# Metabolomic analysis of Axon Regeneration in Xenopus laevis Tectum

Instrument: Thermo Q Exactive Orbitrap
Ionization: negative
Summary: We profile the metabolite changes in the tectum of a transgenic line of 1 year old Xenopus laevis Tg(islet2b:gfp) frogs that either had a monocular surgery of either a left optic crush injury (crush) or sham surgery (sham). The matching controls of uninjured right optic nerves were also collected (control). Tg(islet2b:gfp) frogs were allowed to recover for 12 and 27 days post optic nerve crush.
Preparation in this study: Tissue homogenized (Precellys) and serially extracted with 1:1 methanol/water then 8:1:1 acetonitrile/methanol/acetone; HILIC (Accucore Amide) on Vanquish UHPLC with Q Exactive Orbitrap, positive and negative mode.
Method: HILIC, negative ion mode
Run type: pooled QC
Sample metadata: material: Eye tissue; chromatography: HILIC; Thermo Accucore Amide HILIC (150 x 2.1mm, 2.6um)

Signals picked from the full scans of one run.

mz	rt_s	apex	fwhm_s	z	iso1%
218.1032	193	1.6e4	5	-	-
170.0715	193	7.3e3	7	-	-
232.9320	193	6.0e3	10	-	-
137.0082	194	5.5e4	7	-	-
112.9866	195	1.6e4	12	-	-
82.9707	198	1.3e5	5	-	-
245.9476	199	1.6e5	4	-	-
234.9878	199	1.5e5	4	-	-
165.0006	199	1.4e5	4	-	-
138.8593	199	1.2e5	4	-	-
68.9945	199	1.1e5	4	-	-
391.1898	199	9.4e4	4	-	-
203.7990	199	7.7e4	4	-	-
219.0907	199	7.4e4	4	-	-
293.1765	199	6.8e4	5	-	-
228.9941	199	6.6e4	4	-	-
157.8719	199	5.8e4	4	-	-
381.1606	199	5.8e4	7	-	-
328.1284	199	5.7e4	4	-	-
185.0218	199	5.5e4	4	-	-
187.0025	199	5.5e4	4	-	-
345.1840	199	5.4e4	4	-	-
259.9633	199	4.8e4	4	-	-
236.9848	199	4.4e4	7	-	-
157.8703	199	4.3e4	5	-	-
158.0717	199	4.1e4	5	-	-
250.1120	199	3.9e4	5	-	-
236.0961	199	3.6e4	8	-	-
386.0754	199	3.4e4	8	-	-
314.1129	199	3.4e4	7	-	-
168.9889	199	3.3e4	4	-	-
265.0195	199	3.3e4	4	-	-
259.0503	199	3.3e4	9	-	-
182.9880	199	3.2e4	4	-	-
233.1126	199	2.8e4	7	-	-
222.0803	199	2.8e4	7	-	-
115.0027	199	2.6e4	4	-	-
162.9022	199	2.5e4	9	-	-
127.8964	199	2.5e4	4	-	-
206.0126	199	2.5e4	8	-	-
160.8384	199	2.1e4	7	-	-
241.7580	199	2.1e4	5	-	-
187.0188	199	2.0e4	6	-	-
254.0803	199	2.0e4	6	-	-
152.0225	199	1.9e4	5	-	-
209.0615	199	1.9e4	3	-	-
179.8398	199	1.7e4	14	-	-
270.0655	199	1.7e4	3	-	-
87.7286	199	1.6e4	7	-	-
182.0221	199	1.6e4	7	-	-
311.1691	199	1.5e4	5	-	-
131.0354	199	1.4e4	5	-	-
149.0448	199	1.4e4	6	-	-
130.0501	199	1.4e4	4	-	-
824.5467	199	1.3e4	7	-	-
161.0714	199	1.3e4	9	-	-
121.0285	199	1.1e4	5	-	-
298.9434	199	1.1e4	7	-	-
242.1666	199	7.9e3	9	-	-
172.1473	202	3.4e4	12	-	-
211.0650	202	3.1e4	7	-	-
172.0262	202	1.9e4	7	-	-
129.9749	202	1.5e4	6	-	-
187.0022	204	3.3e4	4	-	-
118.0135	206	8.5e4	7	-	-
172.8672	206	5.5e4	5	-	-
197.0312	208	1.0e5	6	-	-
130.0135	208	9.0e4	7	-	-
219.0904	209	1.8e5	4	-	-
421.2272	209	1.8e5	8	-	-
165.0004	209	1.5e5	7	-	-
245.9473	209	1.5e5	10	-	-
195.0505	209	1.3e5	13	-	-
293.1762	209	1.3e5	31	-	-
173.0937	209	1.3e5	8	-	-
138.0115	209	1.2e5	12	-	-
142.8957	209	1.2e5	4	-	-
87.7215	209	1.1e5	22	-	-
87.7203	209	1.0e5	26	-	-
209.0677	209	9.4e4	10	-	-
234.9875	209	8.5e4	9	-	-
850.5611	209	8.3e4	14	-	-
125.8981	209	6.3e4	17	-	-
157.8707	209	6.1e4	9	-	-
259.9631	209	5.8e4	8	-	-
325.1848	209	5.0e4	8	-	-
176.8167	210	1.8e5	4	-	-
391.1893	210	1.7e5	7	-	-
178.8147	210	1.5e5	8	-	-
264.1356	210	1.5e5	13	-	-
134.8629	210	1.2e5	9	-	-
125.8992	210	8.1e4	13	-	-
345.1839	210	7.2e4	15	-	-
103.0025	210	6.8e4	10	-	-
180.8117	210	5.5e4	8	-	-
137.0905	211	7.0e4	22	-	-
157.8714	212	1.4e5	10	-	-
174.0877	212	1.3e5	24	-	-
180.0521	212	1.0e5	26	-	-
218.1032	212	9.2e4	9	-	-
68.9944	213	1.6e5	26	-	-
789.4911	213	1.2e5	16	-	-
789.5057	214	1.6e5	18	-	-
87.7249	214	1.6e5	8	-	-
192.0508	214	1.5e5	17	-	-
90.5178	214	8.9e4	40	-	-
191.9308	214	6.7e4	17	-	-
111.0188	215	1.8e5	10	-	-
159.0652	215	1.1e5	8	-	-
157.8715	217	1.2e5	12	-	-
150.0663	218	1.8e5	8	-	-
87.7237	218	1.2e5	23	-	-
789.5223	218	1.2e5	13	-	-
91.0958	218	6.3e4	6	-	-
90.9145	218	5.5e4	19	-	-
194.9238	220	6.1e4	9	-	-
173.0815	220	5.1e4	19	-	-
287.1516	221	1.1e5	27	-	-
191.8546	221	8.2e4	14	-	-
214.8797	221	7.7e4	8	-	-
224.8267	221	7.3e4	16	-	-
193.0349	222	5.4e4	16	-	-
87.7227	223	1.4e5	19	-	-
196.0723	223	1.1e5	13	-	-
179.8621	223	6.8e4	32	-	-
187.0970	224	9.4e4	60	-	-
102.0184	224	6.5e4	5	-	-
118.0135	225	7.0e4	16	-	-
613.3348	226	9.3e4	21	-	-
107.0224	226	6.8e4	10	-	-
163.8387	226	4.7e4	14	-	-
177.8649	227	1.7e5	18	-	-
126.9348	227	1.5e5	64	-	-
258.0467	227	1.4e5	5	-	-
200.8050	227	1.4e5	5	-	-
71.0125	227	1.3e5	7	-	-
91.8757	227	8.2e4	8	-	-
155.9697	227	7.8e4	14	-	-
146.0450	227	6.9e4	16	-	-
991.8631	227	6.2e4	9	-	-
218.1031	227	4.6e4	8	-	-
206.0126	228	7.1e4	12	-	-
191.9313	229	6.6e4	7	-	-
219.0904	230	1.3e5	13	-	-
194.9236	230	6.4e4	18	-	-
588.3314	232	1.2e5	20	-	-
586.3158	232	9.2e4	23	-	-
297.9592	232	5.7e4	10	-	-
182.9880	232	4.1e4	10	-	-
541.3347	233	1.4e5	20	-	-
73.9693	233	5.0e4	19	-	-
157.0498	233	4.5e4	6	-	-
539.3189	234	1.0e5	24	-	-
129.0183	234	6.5e4	16	-	-
92.9736	235	1.7e5	85	-	-
162.0859	235	5.7e4	21	-	-
70.6375	235	3.9e4	5	-	-
180.0521	236	7.2e4	21	-	-
121.0284	237	1.7e5	34	-	-
567.3503	238	1.7e5	25	-	-
878.4986	239	1.3e5	16	-	-
267.0737	240	1.1e5	20	-	-
307.9608	240	4.3e4	10	-	-
172.1100	240	3.8e4	5	-	-
789.5117	241	7.1e4	17	-	-
311.9750	241	5.8e4	10	-	-
256.8219	241	5.2e4	5	-	-
196.0722	243	9.5e4	53	-	-
90.9333	243	8.9e4	7	-	-
170.0715	243	6.5e4	18	-	-
194.9881	243	5.1e4	8	-	-
71.0125	244	1.7e5	32	-	-
228.9939	244	1.1e5	17	-	-
160.0221	244	1.1e5	6	-	-
161.0712	244	1.1e5	38	-	-
221.8003	244	1.0e5	9	-	-
172.0936	244	9.9e4	9	-	-
174.0877	244	9.4e4	16	-	-
157.8715	244	9.3e4	9	-	-
158.9776	244	8.8e4	6	-	-
176.8167	244	8.8e4	12	-	-
185.8651	244	7.6e4	8	-	-
305.9633	244	7.6e4	14	-	-
203.9467	244	7.3e4	9	-	-
345.1837	244	7.0e4	12	-	-
182.9880	244	6.7e4	8	-	-
224.8266	244	6.1e4	9	-	-
125.8988	244	6.1e4	9	-	-
287.1515	244	6.0e4	15	-	-
206.0125	244	5.6e4	7	-	-
105.9593	244	5.5e4	9	-	-
220.0995	244	5.3e4	19	-	-
204.9436	245	1.8e5	17	-	-
91.0951	245	1.2e5	29	-	-
214.8796	245	9.9e4	9	-	-
135.9700	245	7.9e4	29	-	-
87.7228	246	7.8e4	23	-	-
90.9805	246	7.1e4	10	-	-
191.8545	247	1.7e5	10	-	-
223.7982	247	1.1e5	13	-	-
191.9232	247	7.5e4	12	-	-
91.0321	247	5.2e4	9	-	-
142.8957	247	4.5e4	9	-	-
91.0717	248	9.0e4	12	-	-
128.9319	248	8.9e4	51	-	-
172.0822	249	1.8e5	14	-	-
194.9238	249	9.0e4	6	-	-
311.9750	249	8.4e4	20	-	-
125.8992	249	6.9e4	6	-	-
116.0342	250	1.4e5	34	-	-
789.5050	250	1.3e5	9	-	-
90.5179	250	1.3e5	14	-	-
178.8333	250	8.7e4	16	-	-
87.7215	251	1.2e5	35	-	-
126.0298	251	8.3e4	28	-	-
162.0859	251	7.1e4	22	-	-
165.0004	252	9.3e4	14	-	-
102.0184	252	9.2e4	17	-	-
90.9255	252	6.1e4	7	-	-
138.0187	253	1.1e5	31	-	-
91.0283	253	9.0e4	8	-	-
91.0892	253	7.1e4	42	-	-
90.9229	253	6.4e4	24	-	-
250.1119	254	1.8e5	4	-	-
381.1605	254	1.5e5	5	-	-
236.0959	254	1.4e5	4	-	-
196.8422	254	1.3e5	4	-	-
179.9021	254	1.0e5	15	-	-
112.9981	254	1.0e5	28	-	-
127.0139	254	9.3e4	21	-	-
209.0613	254	5.7e4	7	-	-
159.8443	255	1.3e5	15	-	-
125.0233	255	1.2e5	27	-	-
128.0343	256	1.2e5	52	-	-
98.0235	256	1.2e5	87	-	-
159.0653	256	8.8e4	9	-	-
133.0397	256	7.7e4	49	-	-
143.0340	256	7.5e4	19	-	-
91.0522	257	1.8e5	13	-	-
90.9327	257	1.4e5	5	-	-
81.9769	257	1.2e5	55	-	-
87.7225	257	1.1e5	53	-	-
789.5196	257	9.1e4	6	-	-
138.9794	257	8.4e4	20	-	-
137.0905	257	6.5e4	46	-	-
113.0233	257	6.2e4	17	-	-
91.4904	258	1.3e5	44	-	-
297.9591	258	7.6e4	48	-	-
175.0605	258	5.7e4	15	-	-
206.8345	258	4.8e4	7	-	-
158.9777	259	1.2e5	19	-	-
166.0614	259	7.7e4	9	-	-
158.0814	259	7.0e4	41	-	-
198.8392	259	5.7e4	16	-	-
136.9088	259	5.4e4	7	-	-
206.8399	260	7.6e4	8	-	-
164.0557	260	5.0e4	8	-	-
569.2720	261	1.3e5	8	-	-
182.8960	261	1.2e5	14	-	-
145.9408	261	1.1e5	14	-	-
128.0172	262	1.2e5	63	-	-
131.0339	263	1.5e5	41	-	-
181.0807	263	1.0e5	47	-	-
87.7227	263	8.6e4	36	-	-
146.0450	263	5.6e4	9	-	-
129.0183	265	7.6e4	8	-	-
180.0521	265	6.3e4	6	-	-
130.0135	266	1.8e5	8	-	-
196.8423	266	1.6e5	6	-	-
91.0205	266	1.6e5	12	-	-
87.7226	266	1.1e5	7	-	-
159.8593	266	1.0e5	6	-	-
82.9782	266	6.2e4	7	-	-
87.7216	268	1.1e5	6	-	-
240.1088	269	7.7e4	18	-	-
144.0657	269	5.2e4	8	-	-
72.9918	270	7.9e4	35	-	-
137.0235	270	5.6e4	10	-	-
99.0075	271	1.6e5	52	-	-
187.0969	271	1.0e5	9	-	-
261.8131	271	6.7e4	24	-	-
115.0138	271	5.9e4	6	-	-
115.0390	272	1.5e5	51	-	-
175.0605	272	4.7e4	17	-	-
172.0834	274	1.5e5	7	-	-
94.0101	275	1.7e5	75	-	-
187.8604	275	1.4e5	7	-	-
188.9326	275	1.3e5	22	-	-
265.8510	275	8.5e4	14	-	-
128.9319	275	6.9e4	15	-	-
113.0233	275	6.3e4	12	-	-
381.1604	276	1.8e5	5	-	-
258.0466	276	1.7e5	8	-	-
202.8021	276	1.4e5	10	-	-
789.4900	276	9.7e4	15	-	-
208.8368	276	9.6e4	21	-	-
93.0090	276	9.2e4	7	-	-
102.0184	276	8.0e4	8	-	-
219.0904	276	7.9e4	20	-	-
293.1762	276	7.9e4	12	-	-
879.1747	276	7.4e4	25	-	-
125.8720	276	7.3e4	10	-	-
90.5176	277	1.1e5	23	-	-
176.8363	277	9.2e4	41	-	-
129.0183	277	7.2e4	12	-	-
134.0462	278	1.3e5	21	-	-
311.9748	278	5.8e4	9	-	-
91.0953	279	1.2e5	17	-	-
160.0221	279	6.5e4	6	-	-
789.5268	280	1.3e5	5	-	-
87.7268	280	1.0e5	10	-	-
87.7248	281	1.0e5	26	-	-
206.9441	281	4.8e4	9	-	-
91.4909	282	1.1e5	20	-	-
993.6025	282	6.3e4	14	-	-
992.6947	282	5.5e4	8	-	-
133.0397	283	8.7e4	16	-	-
162.0859	283	5.4e4	14	-	-
196.8422	284	8.3e4	8	-	-
87.7253	285	1.2e5	21	-	-
87.7236	285	1.2e5	21	-	-
90.5180	285	1.0e5	26	-	-
194.9238	287	9.1e4	44	-	-
160.8379	287	7.0e4	8	-	-
128.9319	287	6.7e4	19	-	-
105.9593	287	6.0e4	8	-	-
125.0233	287	5.4e4	19	-	-
217.8653	289	1.7e5	8	-	-
222.0801	289	1.5e5	14	-	-
119.0339	289	1.3e5	62	-	-
267.8482	289	1.2e5	7	-	-
236.0959	289	1.2e5	10	-	-
126.9793	289	1.0e5	52	-	-
299.8664	290	6.4e4	4	-	-
129.0181	290	6.2e4	7	-	-
91.4908	291	8.9e4	31	-	-
91.0322	291	5.8e4	12	-	-
112.9982	291	5.6e4	19	-	-
144.0293	291	4.3e4	8	-	-
70.6348	291	3.0e4	10	-	-
208.8369	292	1.3e5	8	-	-
148.0065	292	1.2e5	38	-	-
94.9894	292	1.1e5	12	-	-
159.8593	292	9.7e4	8	-	-
253.8268	292	9.2e4	21	-	-
297.8693	292	8.2e4	18	-	-
261.8129	292	7.5e4	18	-	-
471.7099	292	7.1e4	8	-	-
203.9468	292	6.0e4	7	-	-
898.3384	292	6.0e4	17	-	-
191.9306	292	5.6e4	10	-	-
245.9473	292	5.1e4	15	-	-
179.8397	293	1.5e5	12	-	-
159.0655	295	6.0e4	15	-	-
91.0951	296	1.0e5	10	-	-
92.9268	296	6.7e4	6	-	-
157.8622	298	1.4e5	9	-	-
467.7157	298	1.3e5	12	-	-
415.6474	298	1.2e5	17	-	-
265.8511	298	1.1e5	20	-	-
471.7098	298	1.0e5	8	-	-
258.8191	298	9.8e4	20	-	-
409.6565	298	9.1e4	12	-	-
228.9940	298	6.5e4	20	-	-
70.6209	298	2.2e4	12	-	-
469.7127	299	1.8e5	10	-	-
172.0830	299	1.8e5	6	-	-
437.6877	299	1.4e5	9	-	-
156.0558	299	1.1e5	6	-	-
789.5004	299	9.2e4	17	-	-
445.6756	299	8.5e4	7	-	-
172.0933	299	4.9e4	10	-	-
91.0297	300	1.2e5	57	-	-
256.8219	300	1.0e5	7	-	-
215.1380	300	9.2e4	8	-	-
136.9088	300	8.0e4	10	-	-
219.8450	300	6.2e4	9	-	-
417.6443	300	5.5e4	13	-	-
879.1753	300	5.4e4	13	-	-
299.8663	300	5.4e4	15	-	-
157.8714	300	4.7e4	7	-	-
182.9880	300	3.5e4	8	-	-
91.0213	301	1.1e5	5	-	-
130.0500	302	1.7e5	13	-	-
195.8160	302	1.2e5	6	-	-
90.5180	302	6.4e4	6	-	-
93.0089	302	4.8e4	5	-	-
993.7910	302	4.8e4	6	-	-
993.7458	302	4.4e4	14	-	-
193.9261	302	4.1e4	8	-	-
441.5303	302	3.2e4	7	-	-
91.0521	303	6.6e4	3	-	-
126.8799	304	1.2e5	14	-	-
418.6054	304	8.6e4	5	-	-
206.8428	304	5.5e4	9	-	-
195.8167	307	1.4e5	10	-	-
144.9225	307	4.9e4	5	-	-
206.0125	307	4.9e4	9	-	-
182.8995	307	1.7e4	6	-	-
381.1605	308	1.5e5	4	-	-
